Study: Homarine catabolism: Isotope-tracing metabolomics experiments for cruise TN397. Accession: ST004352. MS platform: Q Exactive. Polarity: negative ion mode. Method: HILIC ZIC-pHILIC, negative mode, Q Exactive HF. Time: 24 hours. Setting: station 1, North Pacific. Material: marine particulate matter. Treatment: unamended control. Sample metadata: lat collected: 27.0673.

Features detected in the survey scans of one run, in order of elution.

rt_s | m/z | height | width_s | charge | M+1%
39 | 210.0783 | 8.2e4 | 24 | - | -
39 | 178.0617 | 4.8e4 | 10 | - | -
39 | 97.9632 | 6.9e4 | 48 | - | -
39 | 116.9335 | 4.3e4 | 5 | - | -
40 | 134.0589 | 6.4e4 | 35 | - | -
40 | 249.1778 | 5.0e4 | 10 | - | -
41 | 155.0355 | 9.6e4 | 34 | - | -
41 | 146.0544 | 7.7e4 | 8 | - | -
41 | 97.0088 | 5.2e4 | 11 | - | -
41 | 164.0654 | 4.6e4 | 6 | - | -
43 | 154.0614 | 4.8e4 | 9 | - | -
43 | 227.2017 | 4.5e4 | 9 | - | -
44 | 214.0804 | 9.4e4 | 27 | - | -
46 | 61.0430 | 6.1e4 | 8 | - | -
46 | 215.0097 | 5.9e4 | 7 | - | -
47 | 238.1277 | 5.9e4 | 27 | - | -
47 | 239.1064 | 5.8e4 | 80 | - | -
47 | 117.0910 | 5.3e4 | 21 | - | -
47 | 116.9334 | 4.9e4 | 15 | - | -
47 | 123.7685 | 4.2e4 | 7 | - | -
48 | 114.9352 | 1.0e5 | 37 | - | -
48 | 169.0513 | 4.8e4 | 9 | - | -
49 | 213.0733 | 6.9e4 | 10 | - | -
50 | 238.8914 | 6.5e4 | 24 | - | -
50 | 157.0114 | 6.3e4 | 21 | - | -
51 | 61.0175 | 3.8e5 | 7 | - | -
51 | 88.0393 | 1.8e5 | 38 | - | -
51 | 95.9511 | 5.0e4 | 15 | - | -
51 | 226.9844 | 4.8e4 | 7 | - | -
52 | 196.9229 | 6.6e4 | 38 | - | -
52 | 336.8595 | 5.1e4 | 12 | - | -
53 | 74.9927 | 9.7e4 | 40 | - | -
53 | 123.0189 | 6.8e4 | 14 | - | -
53 | 99.0552 | 4.5e4 | 6 | - | -
54 | 148.0620 | 2.0e5 | 4 | - | -
54 | 112.0506 | 1.1e5 | 15 | - | -
54 | 119.0353 | 9.3e4 | 30 | - | -
54 | 61.0367 | 7.6e4 | 20 | - | -
54 | 179.0568 | 6.9e4 | 16 | - | -
54 | 150.0300 | 6.2e4 | 10 | - | -
54 | 126.0299 | 6.1e4 | 9 | - | -
54 | 228.0889 | 6.0e4 | 12 | - | -
54 | 123.0303 | 5.0e4 | 5 | - | -
55 | 61.0011 | 4.9e5 | 29 | - | -
56 | 61.0050 | 9.3e4 | 10 | - | -
59 | 172.0701 | 4.3e4 | 14 | - | -
60 | 61.0359 | 1.2e5 | 47 | - | -
60 | 238.1280 | 5.2e4 | 9 | - | -
61 | 96.9086 | 1.2e5 | 18 | - | -
61 | 213.0892 | 1.0e5 | 39 | - | -
61 | 97.0086 | 1.0e5 | 17 | - | -
61 | 248.7660 | 9.0e4 | 12 | - | -
62 | 249.1779 | 7.8e4 | 10 | - | -
62 | 105.9823 | 4.6e4 | 17 | - | -
63 | 61.0174 | 5.2e5 | 6 | - | -
63 | 61.0268 | 1.0e5 | 20 | - | -
63 | 93.0447 | 8.5e4 | 10 | - | -
63 | 117.0199 | 4.9e4 | 8 | - | -
64 | 68.0242 | 6.1e4 | 19 | - | -
64 | 134.8937 | 5.4e4 | 14 | - | -
65 | 96.9414 | 6.0e4 | 54 | - | -
66 | 201.0890 | 5.1e4 | 5 | - | -
66 | 311.1690 | 4.9e4 | 5 | - | -
68 | 239.1129 | 5.6e4 | 38 | - | -
69 | 116.9275 | 2.2e5 | 58 | - | -
69 | 109.9410 | 5.0e4 | 13 | - | -
70 | 115.0291 | 9.0e4 | 31 | - | -
70 | 174.0666 | 8.5e4 | 5 | - | -
70 | 95.9511 | 5.2e4 | 11 | - | -
70 | 124.0588 | 4.2e4 | 12 | - | -
71 | 235.1213 | 1.0e5 | 130 | - | -
71 | 95.9750 | 5.7e4 | 25 | - | -
72 | 117.0186 | 5.0e4 | 12 | - | -
72 | 126.0663 | 4.7e4 | 5 | - | -
72 | 119.0478 | 4.5e4 | 7 | - | -
73 | 401.0277 | 8.0e4 | 9 | - | -
73 | 112.0142 | 7.1e4 | 11 | - | -
73 | 265.1483 | 6.7e4 | 6 | - | -
73 | 83.0433 | 5.9e4 | 13 | - | -
74 | 61.0017 | 2.9e5 | 5 | - | -
74 | 239.1400 | 7.4e4 | 80 | - | -
74 | 187.0732 | 7.3e4 | 13 | - | -
74 | 176.0824 | 6.0e4 | 19 | - | -
75 | 111.0553 | 5.6e5 | 43 | - | -
75 | 298.9432 | 3.7e5 | 6 | - | -
75 | 108.0556 | 3.5e5 | 21 | - | -
75 | 117.0199 | 1.3e5 | 7 | - | -
75 | 134.0588 | 7.8e4 | 39 | - | -
75 | 176.0571 | 5.8e4 | 17 | - | -
75 | 97.0032 | 4.6e4 | 10 | - | -
76 | 351.0450 | 2.1e5 | 7 | - | -
76 | 365.0609 | 1.2e5 | 10 | - | -
76 | 164.0822 | 9.4e4 | 17 | - | -
76 | 206.0464 | 6.5e4 | 11 | - | -
76 | 117.0910 | 5.9e4 | 12 | - | -
76 | 91.0389 | 5.1e4 | 22 | - | -
77 | 301.0483 | 2.5e5 | 5 | - | -
77 | 315.0641 | 2.0e5 | 5 | - | -
77 | 379.0763 | 7.6e4 | 7 | - | -
77 | 93.0447 | 6.8e4 | 16 | - | -
77 | 329.0799 | 4.6e4 | 8 | - | -
77 | 227.1049 | 4.4e4 | 7 | - | -
78 | 287.0326 | 1.6e5 | 5 | - | -
78 | 337.0156 | 9.6e4 | 5 | - | -
78 | 309.1710 | 7.7e4 | 8 | - | -
78 | 227.2016 | 7.4e4 | 19 | - | -
78 | 269.2129 | 6.6e4 | 7 | - | -
79 | 353.0102 | 7.2e4 | 5 | - | -
79 | 143.0354 | 5.7e4 | 16 | - | -
79 | 237.0890 | 5.5e4 | 15 | - | -
80 | 293.1763 | 3.5e5 | 12 | 1 | 20
80 | 237.0356 | 1.5e5 | 7 | - | -
80 | 112.0506 | 1.4e5 | 10 | - | -
80 | 110.0713 | 7.6e4 | 13 | - | -
80 | 178.0616 | 7.3e4 | 9 | - | -
80 | 94.0036 | 6.6e4 | 18 | - | -
80 | 126.0299 | 6.0e4 | 19 | - | -
80 | 154.0613 | 5.9e4 | 17 | - | -
80 | 179.0569 | 5.5e4 | 9 | - | -
80 | 137.0711 | 5.3e4 | 5 | - | -
80 | 126.0663 | 4.3e4 | 10 | - | -
81 | 199.1700 | 4.6e5 | 10 | 1 | 13
81 | 98.9657 | 1.6e5 | 123 | - | -
81 | 273.0029 | 1.0e5 | 5 | - | -
81 | 239.1289 | 8.9e4 | 9 | - | -
81 | 185.1542 | 1.4e5 | 7 | - | -
81 | 221.1544 | 6.3e4 | 30 | - | -
81 | 315.1606 | 5.5e4 | 11 | - | -
81 | 115.0026 | 5.0e4 | 7 | - | -
82 | 251.0514 | 9.4e4 | 4 | - | -
82 | 203.0134 | 8.5e4 | 5 | - | -
82 | 313.1813 | 7.7e4 | 7 | - | -
82 | 401.0880 | 7.1e4 | 8 | - | -
82 | 164.0571 | 4.2e4 | 10 | - | -
83 | 118.9915 | 2.2e5 | 4 | - | -
83 | 179.0707 | 1.3e5 | 5 | - | -
83 | 119.0104 | 7.1e4 | 4 | - | -
84 | 162.9817 | 5.6e5 | 5 | - | -
84 | 253.1450 | 7.4e4 | 7 | - | -
84 | 187.1334 | 6.9e4 | 7 | - | -
85 | 173.1176 | 1.7e5 | 7 | - | -
85 | 313.1449 | 1.4e5 | 9 | - | -
85 | 82.9598 | 8.9e4 | 27 | - | -
85 | 199.1336 | 6.7e4 | 6 | - | -
85 | 222.9697 | 5.7e4 | 9 | - | -
86 | 61.0021 | 3.8e5 | 6 | - | -
86 | 299.1651 | 7.0e4 | 5 | - | -
86 | 139.9372 | 4.9e4 | 27 | - | -
86 | 109.9409 | 4.2e4 | 5 | - | -
87 | 184.0623 | 1.2e5 | 23 | - | -
87 | 221.0817 | 9.5e4 | 5 | - | -
87 | 88.9869 | 8.1e4 | 34 | - | -
87 | 112.0142 | 7.4e4 | 5 | - | -
88 | 342.2288 | 1.1e5 | 11 | - | -
88 | 336.3277 | 8.7e4 | 51 | - | -
88 | 210.0783 | 7.7e4 | 15 | - | -
89 | 177.0915 | 9.9e4 | 6 | - | -
89 | 135.9700 | 9.7e4 | 44 | - | -
89 | 117.0188 | 9.2e4 | 20 | - | -
89 | 199.0975 | 7.0e4 | 5 | - | -
90 | 225.0075 | 2.7e5 | 5 | - | -
90 | 115.0291 | 8.9e4 | 44 | - | -
90 | 329.1762 | 6.0e4 | 10 | - | -
91 | 319.1401 | 3.5e5 | 7 | - | -
91 | 208.9896 | 1.2e5 | 5 | - | -
91 | 61.0430 | 7.6e4 | 13 | - | -
91 | 173.0225 | 1.4e5 | 4 | - | -
91 | 159.1019 | 7.9e4 | 7 | - | -
91 | 191.0933 | 7.6e4 | 25 | - | -
91 | 93.0277 | 7.1e4 | 5 | - | -
92 | 89.0134 | 2.3e5 | 28 | - | -
92 | 210.0592 | 2.0e5 | 16 | - | -
92 | 179.0344 | 1.5e5 | 8 | - | -
92 | 158.0464 | 1.3e5 | 18 | - | -
92 | 156.0559 | 9.1e4 | 33 | - | -
92 | 212.0172 | 8.8e4 | 15 | - | -
92 | 203.0933 | 8.2e4 | 18 | - | -
92 | 283.6376 | 7.9e4 | 15 | - | -
92 | 283.6299 | 7.4e4 | 14 | - | -
93 | 122.0349 | 5.4e5 | 33 | - | -
93 | 123.0666 | 2.2e5 | 15 | - | -
93 | 162.0778 | 2.1e5 | 13 | - | -
93 | 311.1868 | 1.6e5 | 6 | - | -
93 | 161.0461 | 1.5e5 | 12 | - | -
93 | 92.0324 | 1.4e5 | 39 | - | -
93 | 140.0457 | 1.3e5 | 24 | - | -
93 | 375.1663 | 1.3e5 | 7 | - | -
93 | 68.0243 | 1.2e5 | 30 | - | -
93 | 119.0353 | 1.1e5 | 5 | - | -
93 | 123.0190 | 1.1e5 | 18 | - | -
93 | 185.1178 | 9.1e4 | 12 | - | -
93 | 174.0665 | 7.5e4 | 10 | - | -
93 | 121.0591 | 6.7e4 | 13 | - | -
93 | 95.9511 | 5.6e4 | 12 | - | -
94 | 61.0174 | 5.6e5 | 5 | - | -
94 | 141.0006 | 2.3e5 | 17 | - | -
94 | 163.1122 | 8.4e4 | 9 | - | -
94 | 163.0757 | 6.4e4 | 19 | - | -
95 | 165.0187 | 1.8e5 | 7 | - | -
95 | 200.0938 | 1.2e5 | 25 | - | -
95 | 61.0268 | 1.1e5 | 27 | - | -
96 | 76.9868 | 5.2e5 | 7 | - | -
96 | 138.0664 | 4.7e5 | 13 | - | -
96 | 69.0082 | 4.6e5 | 7 | - | -
96 | 65.9974 | 3.8e5 | 26 | - | -
96 | 108.0192 | 3.8e5 | 22 | - | -
96 | 134.0714 | 3.3e5 | 15 | - | -
96 | 161.0826 | 2.1e5 | 11 | - | -
96 | 84.0192 | 2.1e5 | 10 | - | -
96 | 104.0243 | 1.9e5 | 7 | - | -
96 | 214.9685 | 1.9e5 | 5 | - | -
96 | 94.0399 | 1.9e5 | 15 | - | -
96 | 98.0349 | 1.8e5 | 5 | - | -
96 | 108.0386 | 1.8e5 | 9 | - | -
96 | 202.0732 | 1.7e5 | 14 | - | -
96 | 61.9981 | 1.5e5 | 162 | - | -
96 | 73.0158 | 1.4e5 | 32 | - | -
96 | 84.0273 | 1.4e5 | 9 | - | -
96 | 139.0504 | 1.4e5 | 8 | - | -
96 | 216.0890 | 1.3e5 | 16 | - | -
96 | 117.0197 | 1.3e5 | 5 | - | -
96 | 138.0300 | 1.2e5 | 17 | - | -
96 | 79.0290 | 1.2e5 | 14 | - | -
96 | 94.0035 | 1.1e5 | 9 | - | -
96 | 165.0402 | 1.1e5 | 9 | - | -
96 | 146.0463 | 1.1e5 | 22 | - | -
96 | 109.0509 | 1.0e5 | 56 | - | -
96 | 110.0237 | 1.0e5 | 19 | - | -
96 | 150.0301 | 9.6e4 | 32 | - | -
96 | 93.0196 | 9.3e4 | 21 | - | -
96 | 204.0886 | 9.2e4 | 34 | - | -
96 | 101.0345 | 7.0e4 | 26 | - | -
96 | 116.9335 | 6.4e4 | 10 | - | -
96 | 149.0824 | 6.0e4 | 25 | - | -
97 | 242.1763 | 4.4e5 | 8 | 1 | 22
97 | 129.0912 | 3.1e5 | 6 | - | -
97 | 159.0068 | 2.1e5 | 7 | - | -
97 | 211.9119 | 1.1e5 | 14 | - | -
97 | 157.0113 | 7.3e4 | 13 | - | -
98 | 197.0816 | 2.4e5 | 6 | - | -
98 | 158.9111 | 1.5e5 | 5 | - | -
98 | 151.0392 | 1.5e5 | 5 | - | -
98 | 212.2358 | 1.1e5 | 13 | - | -
98 | 96.9085 | 7.1e4 | 6 | - | -
98 | 74.9927 | 6.9e4 | 28 | - | -
98 | 93.0276 | 5.6e4 | 5 | - | -
98 | 116.0343 | 5.5e4 | 7 | - | -
98 | 99.0077 | 4.7e4 | 19 | - | -
99 | 171.1020 | 4.3e5 | 11 | 1 | 15
99 | 358.2241 | 9.3e4 | 8 | - | -
99 | 100.0029 | 9.3e4 | 13 | - | -
99 | 183.1021 | 8.9e4 | 13 | - | -
99 | 112.0142 | 5.9e4 | 27 | - | -
100 | 214.0811 | 1.6e5 | 7 | - | -
100 | 185.0272 | 1.6e5 | 7 | - | -
100 | 145.0862 | 1.4e5 | 6 | - | -
100 | 160.9108 | 1.0e5 | 6 | - | -
101 | 154.0866 | 1.4e5 | 33 | - | -
101 | 196.1703 | 5.3e4 | 13 | - | -
101 | 147.0556 | 5.1e4 | 8 | - | -
101 | 207.0117 | 5.7e5 | 6 | - | -
101 | 89.0417 | 1.1e5 | 7 | - | -
103 | 112.9846 | 2.7e5 | 5 | - | -
103 | 300.1819 | 2.3e5 | 6 | - | -
103 | 227.0924 | 1.5e5 | 8 | - | -
103 | 153.0913 | 6.5e4 | 12 | - | -
103 | 239.1130 | 5.7e4 | 13 | - | -
103 | 109.9410 | 8.4e4 | 18 | - | -
103 | 147.0839 | 7.7e4 | 6 | - | -
103 | 316.2133 | 7.3e4 | 9 | - | -
104 | 196.0103 | 8.6e4 | 5 | - | -
104 | 228.1605 | 8.4e4 | 6 | - | -
105 | 118.0400 | 5.2e5 | 26 | - | -
105 | 133.0398 | 1.7e5 | 10 | - | -
105 | 147.0304 | 1.2e5 | 8 | - | -
105 | 71.0127 | 8.1e4 | 89 | - | -
105 | 96.0444 | 5.3e4 | 11 | - | -
106 | 187.1335 | 8.7e4 | 7 | - | -
106 | 155.0353 | 7.1e4 | 28 | - | -
107 | 255.0876 | 3.6e5 | 7 | - | -
107 | 224.9848 | 3.0e5 | 5 | - | -
107 | 314.1979 | 5.0e4 | 5 | - | -
108 | 199.0068 | 2.4e5 | 5 | - | -
108 | 119.0492 | 1.1e5 | 5 | - | -
108 | 61.0366 | 9.4e4 | 5 | - | -
108 | 125.0711 | 6.6e4 | 6 | - | -
109 | 360.2398 | 3.1e5 | 10 | 1 | 21
109 | 137.0235 | 2.8e5 | 5 | - | -
109 | 129.0548 | 1.9e5 | 10 | - | -
109 | 183.1021 | 1.0e5 | 7 | - | -
109 | 211.0972 | 8.2e4 | 9 | - | -
109 | 473.2831 | 6.0e4 | 26 | - | -
109 | 112.0394 | 5.9e4 | 10 | - | -
109 | 223.0974 | 4.9e4 | 9 | - | -
109 | 90.9702 | 4.8e4 | 7 | - | -
109 | 137.0712 | 4.3e4 | 8 | - | -
110 | 179.0345 | 1.3e5 | 7 | - | -
110 | 107.0491 | 7.9e4 | 8 | - | -
111 | 122.0350 | 5.7e5 | 26 | - | -
111 | 146.0715 | 3.0e5 | 10 | - | -
111 | 172.0622 | 2.9e5 | 6 | - | -
111 | 135.0667 | 2.7e5 | 10 | - | -
111 | 180.0331 | 2.5e5 | 7 | - | -
111 | 148.0620 | 2.3e5 | 4 | - | -
111 | 174.0779 | 1.7e5 | 5 | - | -
111 | 188.0935 | 1.4e5 | 10 | - | -
111 | 213.0889 | 1.3e5 | 11 | - | -
111 | 174.0666 | 1.1e5 | 10 | - | -
111 | 243.1000 | 1.0e5 | 6 | - | -
111 | 210.0784 | 9.3e4 | 31 | - | -
111 | 119.0353 | 9.0e4 | 26 | - | -
111 | 191.0569 | 8.7e4 | 10 | - | -
111 | 158.0716 | 8.7e4 | 12 | - | -
111 | 160.0836 | 8.4e4 | 10 | - | -
111 | 123.0190 | 8.1e4 | 6 | - | -
111 | 134.0589 | 7.5e4 | 43 | - | -
111 | 164.0459 | 7.5e4 | 19 | - | -
111 | 117.0194 | 7.1e4 | 9 | - | -
111 | 165.0187 | 7.1e4 | 10 | - | -
111 | 201.0890 | 6.4e4 | 17 | - | -
111 | 95.9750 | 5.8e4 | 15 | - | -
111 | 187.0977 | 5.5e4 | 7 | - | -
111 | 176.0824 | 5.3e4 | 16 | - | -
111 | 149.0348 | 5.0e4 | 7 | - | -
111 | 123.7224 | 4.3e4 | 16 | - | -
112 | 163.0393 | 2.7e5 | 6 | - | -
113 | 171.0115 | 4.9e5 | 6 | - | -
113 | 61.0017 | 2.0e5 | 14 | - | -
113 | 305.1245 | 1.4e5 | 7 | - | -
113 | 165.0914 | 7.9e4 | 7 | - | -
113 | 221.1545 | 7.3e4 | 25 | - | -
113 | 157.0114 | 5.5e4 | 11 | - | -
114 | 138.0187 | 1.4e5 | 14 | - | -
114 | 157.0862 | 1.3e5 | 17 | - | -
114 | 144.9746 | 4.4e4 | 26 | - | -
114 | 169.0502 | 8.5e4 | 8 | - | -
114 | 111.0441 | 5.5e4 | 8 | - | -
114 | 228.0698 | 5.3e4 | 8 | - | -
115 | 238.1277 | 6.0e4 | 33 | - | -
115 | 222.9699 | 4.7e4 | 9 | - | -
116 | 131.0704 | 2.6e5 | 7 | - | -
116 | 213.0435 | 9.6e4 | 5 | - | -
116 | 167.0194 | 5.7e4 | 5 | - | -
117 | 105.9825 | 5.9e4 | 9 | - | -
117 | 241.0721 | 5.7e4 | 12 | - | -
118 | 112.0506 | 9.5e4 | 19 | - | -
118 | 94.0036 | 9.5e4 | 21 | - | -
118 | 164.0458 | 9.3e4 | 18 | - | -
118 | 147.0304 | 8.4e4 | 21 | - | -
118 | 174.0667 | 7.5e4 | 22 | - | -
118 | 149.0824 | 6.2e4 | 50 | - | -
118 | 178.0616 | 4.9e4 | 13 | - | -
118 | 193.0726 | 4.9e4 | 5 | - | -
119 | 245.1033 | 2.3e5 | 11 | - | -
119 | 122.0713 | 8.2e4 | 8 | - | -
119 | 97.0284 | 4.4e4 | 8 | - | -
120 | 173.1178 | 1.0e5 | 8 | - | -
120 | 117.0198 | 7.9e4 | 8 | - | -
120 | 68.0242 | 7.6e4 | 6 | - | -
120 | 141.0185 | 7.6e4 | 5 | - | -
120 | 166.0616 | 7.4e4 | 7 | - | -
120 | 199.0735 | 6.9e4 | 29 | - | -
120 | 189.0889 | 5.5e4 | 8 | - | -
120 | 176.0573 | 5.5e4 | 8 | - | -
120 | 164.0571 | 5.1e4 | 8 | - | -
120 | 191.0570 | 5.0e4 | 9 | - | -
120 | 82.0481 | 4.7e4 | 15 | - | -
120 | 292.1923 | 4.5e4 | 10 | - | -
120 | 227.1051 | 4.2e4 | 7 | - | -
121 | 143.0706 | 1.3e5 | 7 | - | -
121 | 183.0669 | 1.1e5 | 17 | - | -
121 | 213.0892 | 9.8e4 | 14 | - | -
121 | 61.0271 | 9.7e4 | 18 | - | -
121 | 143.0354 | 7.6e4 | 9 | - | -
121 | 249.1783 | 6.1e4 | 21 | - | -
121 | 197.0823 | 5.4e4 | 6 | - | -
121 | 167.0343 | 4.7e4 | 6 | - | -
122 | 119.0604 | 1.5e5 | 11 | - | -
122 | 94.0400 | 9.4e4 | 36 | - | -
122 | 61.0359 | 9.2e4 | 16 | - | -
122 | 196.0625 | 8.0e4 | 15 | - | -
122 | 72.9919 | 7.0e4 | 71 | - | -
122 | 146.0544 | 6.6e4 | 23 | - | -
122 | 228.0888 | 5.6e4 | 5 | - | -
122 | 237.0893 | 4.7e4 | 5 | - | -
122 | 106.0975 | 4.5e4 | 5 | - | -
122 | 159.0305 | 4.2e4 | 11 | - | -
123 | 80.0242 | 5.6e4 | 13 | - | -
124 | 169.0864 | 7.4e4 | 12 | - | -
124 | 158.9339 | 4.8e4 | 7 | - | -
125 | 164.8992 | 1.3e5 | 6 | - | -
125 | 114.9352 | 1.0e5 | 68 | - | -
125 | 61.0100 | 6.5e4 | 11 | - | -
125 | 243.0998 | 4.6e4 | 17 | - | -
125 | 239.1128 | 4.4e4 | 23 | - | -
126 | 162.9022 | 1.6e5 | 7 | - | -
127 | 151.0393 | 8.4e4 | 12 | - | -
127 | 78.9177 | 6.7e4 | 57 | - | -
127 | 105.0546 | 6.4e4 | 8 | - | -
127 | 90.9702 | 5.7e4 | 15 | - | -
